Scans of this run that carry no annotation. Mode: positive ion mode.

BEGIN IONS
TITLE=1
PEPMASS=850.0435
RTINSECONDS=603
173.9856 60
184.0488 85
184.0717 155
238.9501 62
319.9316 110
327.0142 83
347.1623 60
382.4328 72
432.0354 81
481.8302 60
523.9613 93
572.5718 93
675.9930 100
725.5721 93
793.9645 91
808.0023 999
809.0031 270
850.0410 444
END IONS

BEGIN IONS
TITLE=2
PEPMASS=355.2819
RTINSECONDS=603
81.0684 210
100.0583 97
149.0818 120
169.9856 112
184.0687 71
186.9586 101
192.9290 97
264.2645 135
265.1227 79
265.2790 221
292.7746 75
303.3241 120
330.7868 79
331.2493 67
331.3005 112
332.3028 153
353.2631 131
355.2799 999
END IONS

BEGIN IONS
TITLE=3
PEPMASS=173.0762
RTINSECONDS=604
113.9419 101
128.1024 55
130.0548 107
131.9286 234
132.9529 68
133.9326 65
137.9728 55
148.9388 88
148.9989 55
149.9389 149
153.9591 91
173.0752 999
END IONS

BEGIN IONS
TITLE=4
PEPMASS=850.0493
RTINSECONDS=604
87.0402 81
90.0580 58
184.0710 274
185.0745 63
203.1268 74
299.9218 66
327.9435 55
366.1460 58
400.1657 79
542.4969 73
563.9639 58
675.9869 110
807.9944 999
809.0092 150
810.0006 81
816.4609 61
847.5667 108
850.0546 279
END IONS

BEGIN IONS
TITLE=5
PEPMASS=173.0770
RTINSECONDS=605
97.9887 76
130.0597 97
130.9304 119
130.9939 46
132.9543 57
133.9305 68
148.9657 43
149.9388 68
151.9251 46
155.9779 73
158.8968 62
164.9730 57
173.0775 999
END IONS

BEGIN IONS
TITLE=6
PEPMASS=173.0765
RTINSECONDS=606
128.0482 76
142.9484 69
146.9904 82
154.9816 79
155.0538 48
155.9735 103
156.1056 65
173.0760 999
END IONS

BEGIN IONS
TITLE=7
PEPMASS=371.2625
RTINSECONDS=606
80.9454 86
138.9373 66
171.9135 83
184.0694 72
198.9625 115
233.1392 86
247.1684 92
248.1465 80
250.0735 89
264.2660 123
269.2733 77
308.1916 83
355.0681 137
362.2595 226
365.2773 89
369.2711 100
369.3517 112
371.2654 999
END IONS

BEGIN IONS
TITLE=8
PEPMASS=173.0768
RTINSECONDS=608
108.9143 44
131.9483 46
132.1035 44
132.8912 28
133.9290 83
137.9566 48
151.9348 48
155.9723 38
173.0782 999
END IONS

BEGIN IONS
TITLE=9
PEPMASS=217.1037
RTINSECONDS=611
92.9027 56
94.8994 81
101.0565 79
126.9655 51
133.9269 208
135.9265 48
150.9652 65
151.9423 65
153.9350 109
167.9710 53
170.0606 81
174.9662 48
176.9504 146
209.0582 62
210.9832 48
217.1035 999
END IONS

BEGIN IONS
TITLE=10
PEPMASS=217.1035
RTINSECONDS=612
122.0155 51
133.9337 70
133.9657 63
135.9223 97
137.1326 44
151.9400 146
156.8873 75
158.0095 46
174.9400 53
174.9605 85
189.0074 90
191.9693 66
194.9792 63
199.9187 53
217.1035 999
END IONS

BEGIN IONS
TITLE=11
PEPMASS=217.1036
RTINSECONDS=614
90.9785 82
114.9460 95
115.9612 118
117.9574 56
133.0692 108
133.9289 172
135.9233 85
140.9958 54
142.9409 62
151.9368 54
173.9818 56
174.9924 49
176.9480 54
176.9754 54
192.9573 77
194.9603 54
215.0105 28
217.1024 999
END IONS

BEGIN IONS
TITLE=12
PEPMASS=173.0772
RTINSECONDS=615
89.9067 89
120.0566 106
130.0625 123
130.9045 68
130.9322 55
131.9251 258
141.9521 110
149.0058 144
149.9423 89
149.9627 199
152.9445 89
154.9592 102
173.0769 999
END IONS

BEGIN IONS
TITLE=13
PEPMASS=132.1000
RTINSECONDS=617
86.0938 124
90.9443 83
109.0615 120
111.0194 376
112.0204 124
117.9573 56
121.9644 173
132.1001 999
END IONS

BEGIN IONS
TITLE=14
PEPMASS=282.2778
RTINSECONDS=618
86.0586 105
97.0980 156
111.0760 80
116.9737 105
140.9041 73
149.1296 145
157.1099 109
164.8714 73
185.1317 94
194.9229 109
217.8677 62
219.2115 76
234.9199 109
241.0312 102
246.2183 91
255.9015 84
261.8937 69
282.2754 999
END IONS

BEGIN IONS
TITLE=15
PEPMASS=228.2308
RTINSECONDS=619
83.0834 174
116.9792 90
119.9716 60
127.9768 45
139.9987 73
145.9494 60
181.9765 88
182.9324 45
184.9280 52
186.9531 90
186.9825 45
211.1107 95
228.2305 999
END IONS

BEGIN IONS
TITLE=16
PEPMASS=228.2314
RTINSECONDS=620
81.0680 102
84.0425 158
84.9585 85
90.9741 115
111.1108 68
115.9613 98
145.9532 115
163.0843 107
163.9656 102
181.9460 51
185.9877 102
219.9878 68
222.8963 81
228.2299 999
END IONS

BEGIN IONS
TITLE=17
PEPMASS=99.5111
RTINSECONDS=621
78.9974 999
86.9864 340
87.0032 206
88.0017 381
92.9455 278
97.9980 237
END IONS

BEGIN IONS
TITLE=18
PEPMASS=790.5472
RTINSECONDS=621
124.9983 32
184.0718 999
185.0747 65
186.0752 34
603.5245 47
604.5410 28
605.5483 227
606.5507 112
607.5630 20
649.5195 92
650.3613 25
650.5274 44
786.5997 93
787.6007 82
788.6182 158
790.5450 100
END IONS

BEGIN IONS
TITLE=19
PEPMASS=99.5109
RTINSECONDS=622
78.9990 269
87.0059 304
88.0036 999
93.0018 217
96.0086 356
97.0098 921
97.9936 191
END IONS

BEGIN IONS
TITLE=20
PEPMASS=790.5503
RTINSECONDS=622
86.0939 26
124.9976 21
184.0719 999
185.0730 104
265.2529 26
603.5379 53
605.5496 219
606.5520 77
649.5148 94
650.5225 59
786.6009 96
787.6022 99
787.6724 44
788.6137 182
790.5389 103
END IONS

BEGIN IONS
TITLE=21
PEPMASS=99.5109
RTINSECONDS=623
74.9394 261
83.9997 391
88.0026 999
96.0090 326
97.0090 391
97.0269 391
98.0013 521
END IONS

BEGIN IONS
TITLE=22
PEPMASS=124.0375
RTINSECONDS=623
80.0487 19
83.0608 27
99.9500 21
106.0085 21
113.9563 15
116.9699 18
122.0219 12
124.0375 999
END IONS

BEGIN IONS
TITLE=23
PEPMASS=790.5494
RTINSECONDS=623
184.0720 999
185.0734 87
603.5361 67
604.5338 28
605.5499 270
606.5494 79
617.5504 31
649.5195 82
650.5234 61
786.6010 99
787.6034 111
788.5392 38
788.6141 248
790.5453 130
END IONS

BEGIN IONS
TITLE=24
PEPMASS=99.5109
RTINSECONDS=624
78.9972 252
83.9956 203
87.9842 165
88.0040 999
89.0031 456
89.9845 170
97.0083 648
98.0071 170
END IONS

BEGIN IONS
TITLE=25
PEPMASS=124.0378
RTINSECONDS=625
80.0477 15
84.9562 17
96.0424 14
100.9386 13
115.9615 16
116.1273 9
124.0382 999
END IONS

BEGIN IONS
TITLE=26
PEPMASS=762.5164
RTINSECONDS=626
164.0033 33
184.0716 999
185.0754 68
575.4992 33
577.5233 169
578.5199 70
579.5443 26
591.5353 203
592.5373 86
621.4781 39
622.4946 21
623.5037 62
624.5043 26
625.5414 22
758.5527 43
759.5681 23
760.5823 411
762.5126 197
END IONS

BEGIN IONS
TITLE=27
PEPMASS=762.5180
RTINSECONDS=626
124.9987 37
164.0107 29
184.0723 999
185.0751 66
577.5153 113
578.5302 50
591.5331 213
592.5358 86
593.5346 42
623.5045 30
719.4520 20
758.5598 46
759.5584 21
760.5897 268
762.5136 115
END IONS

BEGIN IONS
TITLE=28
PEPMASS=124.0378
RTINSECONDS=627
107.0574 35
122.0834 39
124.0372 999
END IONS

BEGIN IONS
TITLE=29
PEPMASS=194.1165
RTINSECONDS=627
115.9590 39
117.9974 58
135.0407 130
158.0689 39
167.9834 105
178.9894 83
194.1137 999
END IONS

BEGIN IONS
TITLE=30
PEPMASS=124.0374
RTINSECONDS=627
83.0562 17
113.9578 37
115.9630 51
124.0388 999
END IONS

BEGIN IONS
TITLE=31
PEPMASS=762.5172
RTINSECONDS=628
124.9982 49
184.0723 999
185.0781 50
187.0847 21
239.2337 20
577.5214 158
578.5203 102
591.5342 180
592.5381 58
622.4980 20
623.4996 41
758.5606 55
759.5871 35
760.5851 313
762.5112 121
END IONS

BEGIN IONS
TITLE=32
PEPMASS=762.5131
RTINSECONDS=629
120.9629 28
164.0068 70
184.0722 999
185.0731 64
577.5182 148
578.5176 118
591.5317 175
592.5381 78
599.5052 26
621.4792 58
622.4886 31
625.5126 34
719.4659 44
720.4841 36
759.5665 36
760.5166 27
760.5811 401
762.5100 212
END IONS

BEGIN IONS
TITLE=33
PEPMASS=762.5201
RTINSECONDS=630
86.0976 33
164.0087 39
184.0711 999
185.0750 66
353.3043 27
577.5159 129
578.5195 50
591.5373 140
592.5382 44
621.4896 117
622.4808 38
623.5007 39
624.4866 21
759.5768 35
760.5907 250
END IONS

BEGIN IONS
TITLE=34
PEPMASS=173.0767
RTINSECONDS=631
83.0872 62
100.9414 94
130.0617 114
131.9242 97
137.9624 84
149.0111 68
149.9423 52
155.9674 78
173.0778 999
END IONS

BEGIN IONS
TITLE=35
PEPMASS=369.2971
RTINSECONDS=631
77.0364 66
91.0523 43
138.0662 78
162.9495 62
167.1808 80
183.0561 64
188.1217 47
205.7970 54
229.1094 54
233.9081 47
240.0993 40
248.9852 43
294.1170 50
317.8661 76
321.6736 69
336.8975 47
349.2344 64
369.2977 999
END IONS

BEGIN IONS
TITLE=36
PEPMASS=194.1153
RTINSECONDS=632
89.0552 65
125.9619 71
134.9672 62
135.0444 434
136.0493 89
169.9909 68
192.0175 56
194.1164 999
END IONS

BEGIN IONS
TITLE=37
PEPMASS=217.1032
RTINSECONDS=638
80.9454 143
116.9803 94
133.9263 127
133.9622 72
135.9005 107
154.0433 52
174.9552 111
176.9727 98
177.9554 137
200.0903 39
217.1027 999
END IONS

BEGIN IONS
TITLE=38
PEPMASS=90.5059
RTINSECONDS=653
87.9396 139
88.0025 999
END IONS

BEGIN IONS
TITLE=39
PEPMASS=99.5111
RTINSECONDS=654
78.9973 156
88.0029 999
89.0013 284
97.0099 999
97.9996 312
END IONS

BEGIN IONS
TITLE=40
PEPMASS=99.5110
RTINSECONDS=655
78.9974 528
83.9968 300
88.0029 999
91.0018 227
97.0085 975
98.0003 349
END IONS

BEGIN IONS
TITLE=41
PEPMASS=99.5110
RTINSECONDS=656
78.9956 572
84.9889 349
87.9995 747
97.0079 999
END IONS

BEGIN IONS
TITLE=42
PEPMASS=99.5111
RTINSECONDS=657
88.0033 999
88.9990 177
97.0100 635
97.9975 204
END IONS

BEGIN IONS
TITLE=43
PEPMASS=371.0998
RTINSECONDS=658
91.0547 88
149.0440 209
151.0266 143
184.8957 135
198.0792 117
207.1361 146
214.9838 99
251.1527 146
266.9684 91
267.0003 117
268.2577 187
285.0061 604
299.0540 99
300.0613 99
355.0692 999
357.0699 161
358.0758 91
369.2422 132
END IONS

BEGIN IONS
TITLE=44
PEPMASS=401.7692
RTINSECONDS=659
118.9190 229
181.0224 219
184.0718 547
244.0739 184
264.2635 293
271.1539 219
278.1454 229
371.2426 383
380.2488 477
381.2551 497
383.7391 194
389.2496 273
389.7574 234
390.2587 999
390.7642 591
391.2608 268
391.7596 273
400.2143 239
END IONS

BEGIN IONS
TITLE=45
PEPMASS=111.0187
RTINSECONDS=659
78.9979 152
83.9972 249
84.9916 66
88.0022 999
89.0015 63
97.0083 603
98.0044 108
100.0122 94
100.0731 45
109.0086 66
111.0180 59
END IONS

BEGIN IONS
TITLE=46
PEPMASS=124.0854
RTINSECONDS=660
78.0304 33
82.0656 44
96.0383 33
104.0362 33
107.0594 44
115.9651 58
124.0845 999
END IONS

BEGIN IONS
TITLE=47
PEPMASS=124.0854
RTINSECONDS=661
80.0502 70
83.0585 77
111.9424 33
115.9635 111
116.9692 52
124.0857 999
END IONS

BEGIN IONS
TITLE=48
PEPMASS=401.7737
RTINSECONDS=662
139.9546 129
184.0723 821
210.9619 129
222.9619 143
302.1493 166
343.2001 143
380.2512 196
381.2643 143
381.7567 245
382.7545 166
384.3243 129
389.2625 164
389.7740 146
390.2624 999
390.7640 178
391.1674 155
391.2691 146
391.7661 257
END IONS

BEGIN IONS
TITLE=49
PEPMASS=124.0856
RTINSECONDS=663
78.0315 25
83.0611 25
94.1038 53
115.9621 76
116.9646 16
124.0853 999
END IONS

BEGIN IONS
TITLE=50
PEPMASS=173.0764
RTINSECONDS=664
86.0933 90
110.9750 90
125.9700 111
130.0621 78
131.0621 84
153.9601 117
158.9606 63
173.0778 999
END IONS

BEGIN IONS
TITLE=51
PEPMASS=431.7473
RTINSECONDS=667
86.0969 430
152.9896 392
163.0121 809
179.0096 443
179.9980 569
184.0697 999
187.0061 430
203.0141 417
207.0271 746
316.7100 582
318.9755 392
338.6699 480
342.2149 417
358.1590 417
363.1245 455
373.0360 430
385.1591 683
412.7261 417
END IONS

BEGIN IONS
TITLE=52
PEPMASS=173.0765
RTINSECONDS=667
86.0581 119
132.9533 105
151.9377 90
153.1325 87
155.1534 87
157.0658 105
173.0773 999
END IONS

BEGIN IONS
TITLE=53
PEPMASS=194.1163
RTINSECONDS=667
124.0881 64
135.0416 171
136.0414 59
137.1358 44
153.9353 44
176.0800 88
176.1446 44
185.1258 64
194.1146 999
END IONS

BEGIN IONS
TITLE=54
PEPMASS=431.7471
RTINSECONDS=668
86.0943 221
95.0820 193
111.1182 199
154.9607 193
163.0113 295
164.0139 221
169.0128 227
184.0724 999
189.0053 335
197.0106 193
211.0240 397
215.9561 255
228.9988 204
274.1117 233
359.2035 221
383.1700 221
391.2671 204
429.3196 216
END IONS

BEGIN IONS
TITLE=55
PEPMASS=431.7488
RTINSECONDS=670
86.0949 389
124.9971 308
166.0591 331
176.9947 314
184.0707 999
197.0088 215
203.0093 296
207.0082 308
211.0263 337
213.0043 221
217.0255 226
225.0319 314
276.0573 261
335.1501 250
341.2218 401
385.1687 685
419.2561 412
431.7475 261
END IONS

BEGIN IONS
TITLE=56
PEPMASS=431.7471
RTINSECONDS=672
162.9605 506
168.9919 696
179.0125 531
180.9834 506
184.0739 999
186.0584 506
211.0209 569
217.9547 493
219.0097 544
277.9495 544
320.9965 493
361.1660 670
374.1789 544
377.6999 898
382.1718 531
419.2591 607
429.2863 493
431.7451 619
END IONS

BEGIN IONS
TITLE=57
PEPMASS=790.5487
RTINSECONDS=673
124.9998 31
164.0065 73
184.0720 999
185.0759 89
339.2904 27
603.5381 70
605.5466 146
606.5485 43
625.5189 27
647.5071 79
648.5017 50
745.4868 30
786.6042 57
787.6089 82
787.6713 31
788.5179 220
788.6155 275
790.5425 66
END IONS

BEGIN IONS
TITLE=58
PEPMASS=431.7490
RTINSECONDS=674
86.0966 310
164.9836 239
174.9827 253
181.0168 253
184.0721 999
191.0022 253
191.0375 260
198.9994 408
205.0130 338
209.0573 239
211.0000 317
223.0268 246
236.9912 295
265.2545 274
343.2084 260
369.6866 373
418.2815 274
419.2614 556
END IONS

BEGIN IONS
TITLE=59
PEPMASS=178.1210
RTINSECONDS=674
91.0557 69
104.9497 103
119.0466 180
134.0589 66
150.0602 49
178.1203 999
END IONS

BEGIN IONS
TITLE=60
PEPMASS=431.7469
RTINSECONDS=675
81.0150 560
86.0937 472
124.9970 395
163.0083 417
169.0095 340
189.0051 461
190.9959 648
195.9975 351
198.9985 461
207.0174 483
227.0203 351
275.0590 395
364.1756 384
378.6885 351
383.1752 428
385.1726 999
415.2179 373
429.3188 582
END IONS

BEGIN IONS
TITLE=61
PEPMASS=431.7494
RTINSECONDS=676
79.0522 364
104.1046 376
124.9975 776
130.9852 458
152.9754 999
176.9940 458
184.0137 423
184.0715 776
195.0465 364
209.0471 376
211.0032 400
221.0481 576
261.0861 376
324.7278 411
357.1420 376
363.1707 540
385.1716 470
419.2638 423
END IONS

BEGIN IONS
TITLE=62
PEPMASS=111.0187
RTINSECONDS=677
78.9988 305
83.9957 83
88.0033 890
89.0023 160
91.0040 116
97.0085 999
97.0546 101
97.9926 93
98.0607 36
100.0070 153
101.0091 88
102.8630 104
106.0129 168
109.0180 101
END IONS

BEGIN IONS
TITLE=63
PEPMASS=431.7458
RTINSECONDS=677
85.1040 423
89.9276 410
162.9798 500
167.1397 410
174.9845 538
180.9738 602
182.0271 474
184.0708 999
191.0372 435
195.0177 538
199.0073 384
222.0798 500
235.0830 589
239.2328 589
243.0710 410
278.9440 397
382.1678 717
419.2628 704
END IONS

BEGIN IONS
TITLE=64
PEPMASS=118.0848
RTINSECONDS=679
75.9334 35
118.0853 999
END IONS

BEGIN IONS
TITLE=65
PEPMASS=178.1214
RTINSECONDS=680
119.0470 214
151.0851 77
160.1092 31
178.1199 999
END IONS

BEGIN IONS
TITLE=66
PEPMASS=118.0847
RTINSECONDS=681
76.9323 62
94.9426 91
115.9632 84
118.0848 999
END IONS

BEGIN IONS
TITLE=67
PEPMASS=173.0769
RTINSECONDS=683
130.0604 158
130.9288 79
133.9279 60
150.9692 45
173.0764 999
END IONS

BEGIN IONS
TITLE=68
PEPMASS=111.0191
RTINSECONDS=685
78.9976 354
87.0041 240
88.0039 773
89.0028 230
91.0075 81
92.9983 125
97.0091 999
98.0053 84
100.0118 614
106.0097 91
109.0171 199
END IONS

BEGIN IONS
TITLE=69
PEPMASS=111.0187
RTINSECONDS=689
78.9986 407
79.9950 27
83.9958 72
88.0041 999
88.9993 77
91.0063 32
91.9857 50
93.0014 26
97.0080 603
97.9781 26
98.0005 58
99.0112 34
100.0095 132
100.9496 47
103.1288 28
106.0148 230
109.0194 210
109.1492 22
END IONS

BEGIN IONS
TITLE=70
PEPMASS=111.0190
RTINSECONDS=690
78.9976 586
83.9915 139
88.0025 413
89.0045 101
97.0096 999
100.0094 582
106.0138 473
108.9448 94
109.0175 105
111.0168 146
END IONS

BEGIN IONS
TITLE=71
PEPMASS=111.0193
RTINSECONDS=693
78.9971 485
88.0028 999
89.0018 176
97.0080 323
98.0020 245
100.0128 157
106.0132 641
END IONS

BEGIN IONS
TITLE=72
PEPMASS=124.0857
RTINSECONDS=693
115.9574 46
124.0861 999
END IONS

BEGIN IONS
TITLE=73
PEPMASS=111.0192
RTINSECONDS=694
79.0018 246
83.9984 112
88.0032 999
89.0011 168
91.0046 97
93.0459 97
97.0099 384
97.9994 257
100.0100 253
101.0105 123
106.0145 320
109.0130 82
111.0210 104
END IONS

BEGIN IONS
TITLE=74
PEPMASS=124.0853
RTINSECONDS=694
74.9365 26
83.0568 32
99.9478 36
116.9707 62
124.0852 999
END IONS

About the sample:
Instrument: maXis
This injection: run type: blank
Title: CalTech murine model autism study
